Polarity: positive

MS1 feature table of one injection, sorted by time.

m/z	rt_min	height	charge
306.542	1.97	5.7e3	-
414.707	1.97	4.6e3	-
422.692	1.97	3.2e3	-
312.169	1.97	3.1e3	3
353.191	1.98	6.1e3	2
348.847	1.98	4.9e3	3
552.735	1.98	3.2e3	2
316.666	1.98	3.0e3	-
612.075	1.98	2.8e3	-
315.546	1.98	2.6e3	-
282.129	1.98	2.5e3	-
350.210	1.98	8.0e3	2
487.242	1.98	7.8e3	2
341.204	1.98	5.1e3	2
328.695	1.98	4.9e3	-
430.203	1.98	4.3e3	-
460.090	1.98	3.0e3	2
590.122	1.98	3.0e3	-
452.094	1.98	2.9e3	2
479.067	1.98	2.7e3	2
509.220	1.99	1.5e4	2
408.222	1.99	9.1e3	2
498.229	1.99	5.5e3	2
520.211	1.99	5.1e3	2
427.408	1.99	3.3e3	-
506.213	1.99	3.1e3	2
512.690	1.99	3.1e3	-
534.218	1.99	3.1e3	-
282.903	1.99	2.6e3	-
266.160	1.99	9.2e3	-
320.163	1.99	5.1e3	-
512.491	1.99	4.9e3	-
512.288	1.99	3.1e3	-
531.312	1.99	2.6e3	-
397.174	2.00	2.8e3	-
495.255	2.00	1.3e4	-
267.106	2.00	8.0e3	-
237.087	2.00	4.4e3	-
427.191	2.00	4.3e3	-
305.686	2.00	3.4e3	2
